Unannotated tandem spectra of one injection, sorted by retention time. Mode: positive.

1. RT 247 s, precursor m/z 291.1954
[
(55.0549, 423)
(67.0549, 443)
(79.0547, 463)
(81.0703, 708)
(83.0859, 325)
(91.0546, 458)
(93.0702, 385)
(97.1014, 482)
(105.0703, 347)
(107.0857, 416)
(117.0702, 343)
(119.0856, 999)
(125.0962, 324)
(131.0854, 490)
(135.0803, 431)
(145.1012, 497)
(147.0802, 934)
(273.1849, 353)
]

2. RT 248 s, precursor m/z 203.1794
[
(69.0704, 61)
(81.0703, 192)
(84.9601, 113)
(93.0701, 138)
(95.0858, 533)
(105.0701, 182)
(107.0857, 305)
(109.1013, 359)
(119.0856, 147)
(121.1012, 217)
(123.1169, 80)
(133.1011, 219)
(147.1167, 460)
(161.1322, 169)
(175.1116, 64)
(175.1481, 87)
(188.0825, 46)
(203.1792, 999)
]

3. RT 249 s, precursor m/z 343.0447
[
(240.2318, 247)
(285.0390, 149)
(299.0176, 41)
(310.0099, 32)
(312.0259, 58)
(312.9980, 70)
(313.0333, 503)
(314.0367, 46)
(327.0126, 70)
(328.0210, 920)
(329.0242, 90)
(343.0445, 999)
]

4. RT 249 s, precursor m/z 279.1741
[
(149.0232, 113)
(195.1168, 402)
(211.1116, 999)
(218.1089, 213)
(219.1165, 301)
(220.1236, 111)
(221.0969, 240)
(221.1320, 477)
(223.1116, 885)
(231.1166, 139)
(235.1479, 439)
(236.1196, 168)
(237.1272, 463)
(237.1638, 179)
(246.1400, 264)
(251.1430, 140)
(261.1635, 783)
(279.1743, 414)
]

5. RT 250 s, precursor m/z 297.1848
[
(95.0856, 53)
(107.0854, 62)
(109.1011, 66)
(121.1013, 93)
(163.0753, 61)
(187.0750, 59)
(195.1167, 60)
(211.1114, 999)
(212.1146, 98)
(219.1167, 48)
(221.1319, 54)
(223.1122, 72)
(227.1062, 209)
(235.1477, 75)
(237.1272, 58)
(261.1635, 102)
(279.1731, 50)
(297.1849, 150)
]

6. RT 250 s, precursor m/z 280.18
[
(195.1167, 450)
(211.1115, 999)
(212.1148, 246)
(218.1088, 217)
(219.1163, 313)
(221.0968, 254)
(221.1320, 476)
(223.1115, 874)
(224.1147, 242)
(235.1478, 372)
(236.1188, 150)
(236.1522, 152)
(237.1269, 432)
(237.1634, 166)
(246.1399, 256)
(261.1634, 671)
(262.1669, 265)
(280.1774, 145)
]

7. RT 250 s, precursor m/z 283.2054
[
(55.0549, 87)
(69.0705, 213)
(83.0860, 111)
(97.1014, 73)
(109.1014, 66)
(123.1170, 123)
(147.0802, 211)
(161.0959, 219)
(173.0960, 185)
(175.1115, 157)
(185.0958, 171)
(187.1116, 259)
(199.1116, 598)
(201.1273, 220)
(213.1272, 400)
(227.1427, 239)
(241.1584, 127)
(283.2053, 999)
]

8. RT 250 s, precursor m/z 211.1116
[
(81.0703, 6)
(94.0656, 13)
(119.0606, 15)
(137.0606, 5)
(155.0855, 18)
(167.0847, 11)
(168.0933, 32)
(169.0987, 7)
(178.0775, 9)
(181.0646, 73)
(181.1008, 7)
(182.0687, 7)
(183.1166, 41)
(193.1013, 35)
(195.0788, 16)
(196.0882, 221)
(197.0918, 22)
(211.1116, 999)
]

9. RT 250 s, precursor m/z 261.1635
[
(105.0699, 12)
(119.0855, 12)
(193.1014, 13)
(203.0844, 14)
(204.0923, 18)
(207.1164, 17)
(217.1012, 35)
(218.1088, 268)
(219.1163, 272)
(220.1209, 34)
(231.1165, 245)
(232.1237, 120)
(233.1313, 44)
(245.1320, 16)
(246.1400, 414)
(247.1434, 53)
(259.1475, 15)
(261.1634, 999)
]

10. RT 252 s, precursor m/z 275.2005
[
(55.0549, 212)
(67.0548, 212)
(69.0705, 239)
(81.0704, 335)
(83.0860, 180)
(91.0546, 470)
(93.0702, 270)
(95.0859, 283)
(105.0701, 877)
(107.0858, 245)
(119.0856, 840)
(131.0854, 230)
(133.1011, 999)
(145.1011, 303)
(147.1167, 966)
(159.1164, 275)
(161.1324, 213)
(275.2002, 956)
]

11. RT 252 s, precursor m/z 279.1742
[
(137.0596, 238)
(138.0627, 221)
(149.0230, 164)
(195.1167, 460)
(211.1115, 999)
(218.1089, 190)
(219.1167, 283)
(221.0968, 220)
(221.1320, 442)
(223.1115, 861)
(235.1480, 419)
(236.1197, 144)
(237.1272, 457)
(237.1630, 148)
(246.1402, 242)
(251.1433, 122)
(261.1636, 746)
(279.1744, 350)
]

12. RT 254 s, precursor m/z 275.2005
[
(67.0548, 238)
(69.0704, 261)
(79.0547, 229)
(81.0703, 388)
(91.0546, 420)
(93.0703, 374)
(95.0859, 337)
(105.0702, 799)
(107.0858, 290)
(119.0857, 705)
(121.1013, 234)
(133.1012, 786)
(137.0597, 999)
(145.1012, 278)
(147.1167, 692)
(159.1170, 246)
(161.1324, 228)
(275.2003, 629)
]

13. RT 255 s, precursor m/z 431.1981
[
(119.0603, 27)
(195.0913, 98)
(220.0867, 999)
(221.0894, 66)
(237.1133, 194)
(238.1175, 23)
(313.1443, 484)
(314.1475, 61)
(431.1974, 839)
]

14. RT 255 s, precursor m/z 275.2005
[
(55.0549, 238)
(67.0548, 244)
(69.0703, 198)
(79.0548, 205)
(81.0704, 394)
(91.0546, 486)
(93.0702, 370)
(95.0860, 281)
(105.0701, 731)
(107.0857, 317)
(119.0857, 740)
(131.0855, 260)
(133.1012, 980)
(145.1008, 326)
(147.1167, 767)
(159.1169, 227)
(161.1326, 218)
(275.2003, 999)
]

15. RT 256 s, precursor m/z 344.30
[
(57.0704, 24)
(183.1741, 52)
(240.2319, 999)
(241.2353, 351)
(284.0672, 34)
(329.0651, 117)
(330.0728, 56)
]

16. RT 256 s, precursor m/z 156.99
[
(53.9397, 37)
(72.9377, 39)
(74.9380, 310)
(78.9975, 71)
(92.9484, 98)
(97.0079, 166)
(106.9921, 402)
(110.0716, 31)
(113.9638, 38)
(114.9648, 30)
(115.9642, 999)
(116.9718, 21)
(125.0025, 555)
(126.9555, 54)
(133.9503, 25)
(133.9745, 190)
]

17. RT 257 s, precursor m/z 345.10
[
(95.0858, 25)
(109.1011, 21)
(183.1745, 25)
(184.1775, 43)
(226.2170, 22)
(240.2319, 314)
(241.2354, 999)
(242.2383, 114)
(284.0681, 55)
(329.0653, 202)
(330.0729, 147)
(345.0966, 637)
]

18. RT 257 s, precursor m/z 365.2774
[
(81.0699, 46)
(95.0859, 42)
(105.0697, 39)
(119.0856, 54)
(126.0526, 924)
(195.9878, 35)
(240.2325, 646)
(262.2141, 350)
(273.1840, 45)
(307.2715, 999)
(308.2768, 66)
]

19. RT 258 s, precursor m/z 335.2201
[
(81.0706, 42)
(105.0699, 50)
(119.0856, 60)
(133.1008, 112)
(147.1165, 60)
(159.1165, 30)
(317.2087, 55)
(335.2189, 999)
]

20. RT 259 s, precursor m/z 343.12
[
(183.1742, 40)
(240.2320, 999)
(241.2352, 53)
(282.0884, 482)
(283.0920, 45)
(297.0757, 40)
(298.0834, 21)
(299.0905, 52)
(309.0757, 49)
(310.0833, 347)
(311.0869, 48)
(327.0859, 128)
(328.0936, 305)
(329.0970, 29)
(343.1173, 869)
]

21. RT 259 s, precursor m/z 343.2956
[
(135.0434, 27)
(183.1744, 26)
(240.2319, 693)
(241.2352, 48)
(254.0934, 24)
(282.0883, 999)
(283.0913, 119)
(297.0764, 74)
(298.0823, 47)
(299.0909, 115)
(309.0749, 110)
(310.0832, 750)
(311.0868, 112)
(313.0713, 32)
(314.0778, 34)
(327.0860, 274)
(328.0936, 665)
(329.0972, 72)
]

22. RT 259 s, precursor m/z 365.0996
[
(81.0704, 46)
(93.0699, 33)
(94.0508, 20)
(95.0858, 25)
(105.0699, 25)
(126.0523, 92)
(133.9099, 20)
(240.2324, 50)
(262.2142, 42)
(307.2701, 42)
(343.6550, 23)
(350.0356, 41)
(350.0760, 999)
(351.0777, 102)
(365.0992, 132)
]

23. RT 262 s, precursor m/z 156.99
[
(53.9398, 41)
(72.9376, 38)
(74.9380, 321)
(78.9975, 67)
(92.9484, 100)
(97.0079, 160)
(106.9922, 369)
(110.0714, 31)
(113.9638, 29)
(114.9666, 30)
(115.9642, 999)
(125.0025, 506)
(126.9554, 49)
(133.9505, 23)
(133.9745, 201)
(142.0775, 41)
]

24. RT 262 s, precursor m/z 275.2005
[
(55.0549, 147)
(67.0548, 176)
(69.0704, 154)
(81.0704, 249)
(83.0860, 148)
(91.0546, 355)
(93.0702, 213)
(95.0859, 248)
(105.0701, 608)
(107.0858, 185)
(119.0857, 645)
(131.0856, 191)
(133.1012, 676)
(145.1010, 258)
(147.1167, 946)
(159.1167, 305)
(161.1323, 243)
(275.2004, 999)
]

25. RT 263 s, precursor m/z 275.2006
[
(69.0704, 217)
(79.0547, 201)
(81.0703, 312)
(91.0546, 388)
(93.0703, 299)
(95.0859, 329)
(105.0702, 740)
(107.0858, 296)
(119.0857, 695)
(121.1012, 212)
(131.0855, 210)
(133.1011, 728)
(145.1011, 255)
(147.1167, 999)
(159.1167, 301)
(161.1324, 266)
(235.1690, 496)
(275.2004, 888)
]

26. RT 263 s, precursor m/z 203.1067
[
(81.0703, 25)
(84.9602, 41)
(105.0703, 36)
(119.0855, 28)
(129.0698, 24)
(133.1010, 25)
(142.0775, 98)
(147.1161, 36)
(157.1011, 944)
(158.1047, 70)
(161.0963, 32)
(185.0959, 999)
(186.0993, 88)
(203.1068, 62)
]

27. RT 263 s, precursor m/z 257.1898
[
(57.0342, 246)
(117.0700, 120)
(129.0697, 153)
(131.0854, 245)
(143.0855, 185)
(145.1010, 593)
(157.1009, 243)
(159.1166, 497)
(169.1007, 147)
(171.1165, 148)
(173.1324, 219)
(183.1166, 167)
(185.1322, 999)
(186.1352, 118)
(197.1325, 175)
(199.1486, 112)
(239.1790, 287)
(257.1895, 587)
]

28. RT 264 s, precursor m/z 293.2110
[
(57.0342, 695)
(67.0548, 722)
(69.0341, 645)
(81.0703, 962)
(91.0545, 544)
(93.0703, 943)
(95.0858, 866)
(105.0701, 780)
(107.0857, 999)
(119.0857, 682)
(121.1013, 657)
(131.0853, 646)
(133.1013, 733)
(147.1167, 604)
(149.0958, 622)
(159.1165, 574)
(219.1742, 968)
(275.2002, 974)
]

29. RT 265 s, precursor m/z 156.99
[
(53.9397, 31)
(72.9377, 34)
(74.9380, 302)
(78.9975, 79)
(92.9484, 105)
(97.0079, 148)
(106.9922, 389)
(110.0715, 26)
(113.9638, 31)
(114.9667, 25)
(115.9642, 999)
(125.0025, 522)
(126.9554, 47)
(133.9504, 23)
(133.9746, 198)
(142.0774, 40)
]

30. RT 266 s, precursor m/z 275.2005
[
(55.0549, 182)
(67.0548, 209)
(69.0704, 219)
(81.0703, 280)
(91.0545, 350)
(93.0701, 235)
(95.0858, 305)
(105.0701, 625)
(107.0858, 224)
(119.0856, 693)
(131.0855, 168)
(133.1011, 841)
(145.1011, 273)
(147.1167, 810)
(159.1166, 278)
(161.1323, 218)
(173.1322, 185)
(275.2003, 999)
]

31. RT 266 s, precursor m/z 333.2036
[
(142.1276, 52)
(263.1483, 91)
(333.2025, 999)
]

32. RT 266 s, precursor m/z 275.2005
[
(67.0549, 348)
(69.0704, 318)
(79.0547, 435)
(81.0703, 523)
(91.0546, 542)
(93.0702, 622)
(95.0858, 447)
(105.0701, 922)
(107.0858, 513)
(119.0857, 954)
(121.1012, 500)
(133.1012, 977)
(135.1169, 363)
(145.1011, 377)
(147.1167, 999)
(159.1169, 413)
(161.1324, 326)
(275.2003, 882)
]

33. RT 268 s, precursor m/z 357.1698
[
(105.0334, 58)
(279.1377, 666)
(280.1405, 60)
(297.1482, 999)
(298.1514, 114)
(339.1585, 45)
]

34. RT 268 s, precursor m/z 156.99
[
(53.9397, 38)
(72.9376, 30)
(74.9380, 287)
(78.9975, 67)
(92.9484, 107)
(97.0079, 148)
(106.9922, 365)
(110.0715, 34)
(113.9639, 30)
(114.9657, 24)
(115.9642, 999)
(116.9730, 22)
(125.0025, 485)
(126.9555, 47)
(133.9500, 26)
(133.9745, 204)
]

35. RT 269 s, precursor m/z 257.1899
[
(57.0341, 232)
(95.0860, 114)
(117.0700, 128)
(129.0699, 174)
(131.0856, 209)
(143.0855, 140)
(145.1011, 616)
(157.1012, 216)
(159.1167, 423)
(169.1009, 139)
(171.1167, 107)
(173.1320, 152)
(183.1165, 182)
(185.1323, 999)
(197.1325, 150)
(201.1636, 122)
(239.1791, 233)
(257.1898, 466)
]

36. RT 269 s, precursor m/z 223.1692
[
(62.0192, 114)
(67.0548, 211)
(79.0547, 74)
(81.0703, 953)
(82.0737, 43)
(93.0702, 139)
(95.0858, 999)
(107.0857, 139)
(109.1014, 313)
(121.1012, 125)
(145.1012, 47)
(149.0958, 40)
(155.9746, 280)
(156.9821, 87)
(159.9458, 52)
(177.9560, 209)
(200.9728, 67)
(223.1691, 54)
]

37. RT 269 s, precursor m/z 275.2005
[
(55.0549, 154)
(67.0548, 156)
(69.0705, 150)
(81.0704, 198)
(91.0547, 332)
(93.0702, 193)
(95.0858, 211)
(105.0702, 613)
(107.0856, 169)
(119.0857, 686)
(131.0855, 181)
(133.1011, 621)
(145.1011, 255)
(147.1167, 890)
(159.1167, 315)
(161.1323, 270)
(185.1324, 170)
(275.2005, 999)
]

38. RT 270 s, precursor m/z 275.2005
[
(67.0548, 213)
(69.0705, 221)
(81.0703, 303)
(83.0860, 215)
(91.0546, 437)
(93.0702, 304)
(95.0859, 281)
(105.0702, 708)
(107.0858, 292)
(119.0857, 768)
(131.0854, 233)
(133.1012, 744)
(145.1012, 282)
(147.1168, 999)
(159.1168, 348)
(161.1325, 286)
(185.1325, 196)
(275.2004, 895)
]

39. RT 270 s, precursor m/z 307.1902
[
(55.0549, 128)
(57.0342, 165)
(67.0548, 124)
(81.0704, 143)
(83.0496, 758)
(91.0545, 72)
(93.0702, 153)
(95.0859, 102)
(105.0699, 100)
(107.0495, 82)
(107.0856, 74)
(109.0649, 70)
(111.0443, 999)
(119.0858, 103)
(131.0854, 84)
(133.1013, 82)
(135.0803, 72)
(147.0805, 92)
]

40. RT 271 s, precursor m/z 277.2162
[
(67.0548, 355)
(69.0705, 227)
(71.0498, 249)
(79.0547, 585)
(81.0704, 519)
(91.0547, 196)
(93.0703, 999)
(95.0859, 555)
(105.0703, 203)
(107.0859, 811)
(109.1015, 249)
(119.0858, 211)
(121.1013, 859)
(133.1012, 264)
(135.1169, 802)
(147.1169, 205)
(149.1324, 483)
(277.2159, 245)
]

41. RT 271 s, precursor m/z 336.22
[
(55.0492, 21)
(81.0705, 24)
(111.8762, 18)
(247.1538, 40)
(248.1562, 30)
(265.1645, 232)
(266.1683, 106)
(336.2228, 999)
]

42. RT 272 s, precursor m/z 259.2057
[
(71.0497, 315)
(95.0860, 281)
(105.0701, 401)
(117.0700, 382)
(119.0857, 545)
(131.0855, 499)
(133.1012, 523)
(145.1012, 662)
(147.1168, 552)
(159.1168, 999)
(161.1323, 286)
(171.1166, 353)
(173.1324, 968)
(185.1326, 406)
(187.1481, 575)
(199.1480, 284)
(241.1949, 349)
(259.2055, 633)
]

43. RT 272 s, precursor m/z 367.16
[
(63.9091, 222)
(174.9903, 68)
(189.0058, 95)
(229.0691, 100)
(237.0573, 141)
(255.0673, 194)
(265.0880, 64)
(275.0720, 150)
(277.0883, 272)
(278.0950, 64)
(279.1048, 999)
(280.1069, 77)
(281.0976, 85)
(295.0986, 76)
(297.1144, 128)
(329.1192, 119)
(331.1342, 100)
(349.1459, 335)
]

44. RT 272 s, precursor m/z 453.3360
[
(81.0703, 370)
(93.0702, 261)
(95.0860, 581)
(105.0702, 287)
(107.0858, 686)
(109.1015, 409)
(119.0856, 684)
(121.1012, 465)
(133.1011, 581)
(145.1012, 518)
(159.1162, 410)
(161.1325, 330)
(173.1325, 372)
(175.1478, 380)
(187.1476, 590)
(189.1636, 914)
(201.1637, 999)
(215.1793, 407)
]

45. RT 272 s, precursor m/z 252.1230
[
(95.0860, 29)
(140.0341, 308)
(168.0291, 138)
(182.0812, 891)
(183.0844, 56)
(210.0760, 999)
(211.0794, 86)
]

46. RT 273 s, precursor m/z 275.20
[
(55.0550, 188)
(67.0549, 208)
(69.0705, 211)
(81.0704, 299)
(83.0860, 200)
(91.0546, 440)
(93.0702, 272)
(95.0859, 267)
(105.0702, 686)
(107.0857, 239)
(119.0856, 758)
(131.0854, 280)
(133.1012, 916)
(145.1010, 312)
(147.1167, 881)
(159.1167, 298)
(161.1325, 286)
(275.2004, 999)
]

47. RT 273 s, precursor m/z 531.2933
[
(58.0303, 30)
(69.0707, 30)
(187.0372, 35)
(367.2454, 999)
(368.2507, 70)
(494.0677, 28)
(531.2877, 165)
]

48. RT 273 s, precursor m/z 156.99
[
(53.9398, 32)
(72.9376, 29)
(73.0290, 28)
(74.9381, 290)
(78.9975, 59)
(92.9484, 97)
(97.0079, 130)
(106.9922, 343)
(110.0714, 31)
(113.9637, 24)
(114.9655, 24)
(115.9642, 999)
(125.0026, 436)
(126.9555, 40)
(133.9746, 189)
]

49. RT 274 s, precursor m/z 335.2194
[
(64.0699, 130)
(64.0736, 304)
(81.0704, 37)
(95.0863, 31)
(98.1365, 29)
(100.0275, 27)
(188.9253, 31)
(265.1658, 42)
(335.2190, 999)
]

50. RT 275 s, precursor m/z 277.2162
[
(67.0548, 410)
(69.0704, 263)
(79.0547, 482)
(81.0703, 593)
(83.0859, 240)
(91.0546, 197)
(93.0702, 999)
(95.0859, 530)
(105.0701, 266)
(107.0858, 744)
(109.1013, 280)
(119.0855, 260)
(121.1013, 838)
(133.1012, 306)
(135.1168, 698)
(147.1166, 203)
(149.1324, 438)
(277.2154, 284)
]

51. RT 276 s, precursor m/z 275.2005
[
(55.0549, 218)
(67.0548, 215)
(69.0705, 165)
(81.0703, 281)
(91.0546, 429)
(93.0702, 271)
(95.0858, 287)
(105.0701, 920)
(107.0857, 282)
(119.0856, 746)
(121.1010, 151)
(131.0853, 223)
(133.1011, 999)
(145.1010, 267)
(147.1167, 810)
(159.1167, 240)
(161.1322, 185)
(275.2003, 849)
]

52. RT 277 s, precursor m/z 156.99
[
(53.9397, 29)
(72.9376, 31)
(74.9380, 312)
(78.9974, 62)
(92.9484, 93)
(97.0079, 129)
(106.9921, 316)
(110.0715, 23)
(113.9637, 31)
(114.9657, 22)
(115.9641, 999)
(125.0025, 391)
(126.9554, 42)
(133.9506, 21)
(133.9745, 197)
]

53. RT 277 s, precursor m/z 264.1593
[
(57.0705, 167)
(93.0338, 53)
(95.0494, 226)
(111.0441, 109)
(123.0441, 960)
(124.0474, 48)
(149.0231, 250)
(166.0496, 999)
(167.0534, 52)
(264.1591, 154)
]

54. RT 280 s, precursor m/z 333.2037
[
(67.0554, 54)
(81.0702, 105)
(216.9490, 52)
(218.9907, 48)
(227.2701, 62)
(245.1527, 69)
(286.8557, 64)
(333.2032, 999)
]

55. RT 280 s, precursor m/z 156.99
[
(53.9397, 25)
(72.9376, 27)
(74.9381, 305)
(78.9975, 51)
(92.9484, 99)
(97.0079, 116)
(106.9922, 281)
(110.0715, 30)
(113.9638, 31)
(115.9642, 999)
(116.9731, 20)
(125.0025, 356)
(126.9555, 38)
(133.9746, 195)
]

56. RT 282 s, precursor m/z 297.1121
[
(105.0337, 17)
(279.1015, 21)
(282.0883, 676)
(283.0913, 63)
(297.1118, 999)
]

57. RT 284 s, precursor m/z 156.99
[
(53.9398, 26)
(72.9376, 28)
(74.9380, 288)
(78.9975, 53)
(92.9484, 106)
(97.0079, 104)
(106.9922, 304)
(110.0715, 27)
(113.9637, 23)
(115.9642, 999)
(116.9725, 22)
(125.0025, 384)
(126.9555, 34)
(133.9746, 190)
]

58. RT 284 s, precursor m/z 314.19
[
(81.0703, 44)
(85.0653, 119)
(158.0732, 48)
(173.0964, 63)
(183.0805, 247)
(185.0966, 129)
(197.0961, 313)
(198.1037, 999)
(199.1114, 241)
(200.1196, 197)
(211.1118, 156)
(212.1191, 137)
(213.1272, 122)
(218.8683, 153)
(251.1421, 49)
(263.1429, 172)
(281.1536, 160)
(308.8996, 51)
]

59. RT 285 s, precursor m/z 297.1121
[
(64.0623, 41)
(105.0337, 85)
(106.0371, 48)
(211.1122, 23)
(226.0944, 24)
(238.0939, 26)
(267.1378, 31)
(268.1412, 327)
(269.1443, 59)
(279.1008, 24)
(282.0884, 728)
(283.0917, 66)
(297.1118, 999)
]

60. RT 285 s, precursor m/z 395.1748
[
(98.0967, 999)
(182.1539, 168)
(216.0754, 53)
(311.1171, 510)
(312.1200, 34)
]

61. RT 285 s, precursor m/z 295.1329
[
(97.1015, 31)
(105.0337, 326)
(147.0438, 54)
(183.1014, 31)
(225.0907, 71)
(237.0905, 51)
(239.1427, 43)
(251.1063, 24)
(252.1136, 25)
(267.1376, 999)
(268.1409, 110)
(295.1325, 196)
]

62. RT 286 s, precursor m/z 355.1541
[
(105.0338, 184)
(131.0492, 31)
(135.0440, 66)
(136.0471, 31)
(149.0232, 45)
(267.1378, 999)
(268.1411, 106)
(295.1327, 535)
(296.1360, 57)
]

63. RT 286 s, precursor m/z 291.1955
[
(57.0341, 312)
(67.0548, 404)
(79.0547, 459)
(81.0704, 999)
(93.0702, 430)
(95.0494, 492)
(95.0857, 484)
(105.0702, 382)
(107.0856, 460)
(109.0651, 936)
(117.0701, 317)
(119.0857, 498)
(131.0855, 380)
(135.0805, 692)
(145.1007, 452)
(147.0807, 420)
(149.0963, 322)
(291.1951, 589)
]

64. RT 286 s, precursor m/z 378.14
[
(105.0337, 160)
(267.1378, 999)
(268.1411, 311)
(295.1327, 981)
(296.1360, 367)
(297.1391, 22)
(378.1393, 74)
]

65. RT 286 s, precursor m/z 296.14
[
(97.1015, 43)
(105.0337, 400)
(106.0371, 43)
(121.1013, 24)
(147.0439, 69)
(183.1015, 38)
(225.0909, 87)
(237.0906, 60)
(239.1429, 47)
(251.1065, 25)
(252.1136, 30)
(267.1377, 999)
(268.1411, 336)
(296.1360, 70)
]

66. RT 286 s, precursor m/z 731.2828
[
(105.0336, 21)
(267.1379, 278)
(268.1409, 23)
(295.1330, 871)
(296.1363, 80)
(377.1362, 999)
(378.1396, 108)
]

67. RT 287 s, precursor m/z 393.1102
[
(57.0705, 156)
(71.0863, 110)
(72.0273, 63)
(81.0702, 74)
(98.9160, 66)
(149.0234, 999)
(150.0267, 523)
(152.1929, 74)
(221.2626, 71)
]

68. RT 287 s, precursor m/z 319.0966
[
(203.0855, 154)
(231.0806, 519)
(233.0955, 73)
(235.0748, 81)
(246.0682, 69)
(259.0753, 207)
(261.0911, 889)
(262.0945, 98)
(263.1068, 147)
(274.0624, 104)
(289.0860, 999)
(290.0571, 79)
(290.0895, 102)
(291.0648, 114)
(291.1010, 60)
(303.0654, 75)
(304.0729, 231)
(319.0965, 558)
]

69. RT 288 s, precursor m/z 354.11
[
(64.0726, 43)
(105.0338, 175)
(131.0492, 37)
(135.0441, 294)
(136.0473, 35)
(147.0444, 24)
(148.0517, 27)
(149.0232, 95)
(225.0906, 24)
(239.1428, 21)
(267.1379, 999)
(295.1328, 614)
]

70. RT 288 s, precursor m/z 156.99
[
(53.9397, 21)
(72.9377, 23)
(74.9381, 291)
(78.9976, 57)
(92.9485, 92)
(97.0080, 114)
(106.9922, 288)
(110.0715, 26)
(113.9639, 24)
(115.9643, 999)
(116.9730, 23)
(125.0026, 366)
(126.9554, 26)
(133.9747, 187)
]

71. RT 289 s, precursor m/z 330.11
[
(268.0727, 28)
(284.0678, 27)
(285.0754, 171)
(286.0794, 53)
(299.0549, 23)
(300.0626, 25)
(313.0705, 707)
(314.0766, 567)
(315.0811, 147)
(330.1051, 999)
]

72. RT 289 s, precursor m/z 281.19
[
(55.0549, 137)
(57.0705, 86)
(69.0705, 226)
(81.0704, 64)
(83.0859, 150)
(97.1014, 147)
(145.0645, 88)
(171.0806, 209)
(183.0801, 363)
(185.0960, 536)
(197.0959, 999)
(198.0993, 91)
(199.1114, 177)
(211.1117, 541)
(212.1160, 78)
(225.1272, 397)
(239.1430, 107)
(281.1895, 274)
]

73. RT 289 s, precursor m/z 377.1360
[
(105.0337, 134)
(267.1379, 961)
(268.1411, 104)
(295.1329, 999)
(296.1364, 111)
(377.1357, 155)
]

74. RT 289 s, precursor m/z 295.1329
[
(97.1016, 30)
(105.0338, 302)
(121.1013, 24)
(147.0442, 52)
(183.1015, 28)
(225.0909, 72)
(237.0910, 50)
(239.1429, 47)
(251.1066, 22)
(252.1146, 25)
(267.1379, 999)
(268.1412, 112)
(295.1328, 203)
]

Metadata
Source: Euphorbiaceae
Mass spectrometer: Q-Exactive Plus
Preparation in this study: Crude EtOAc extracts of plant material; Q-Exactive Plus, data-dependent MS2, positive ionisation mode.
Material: plant crude extract
Method: Q-Exactive Plus, ddMS2, positive mode
Extract: ethyl acetate
Setting: New Caledonia
Data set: New Caledonian Euphorbiaceae part1
Tags: euphorbiaceae, new-caledonia
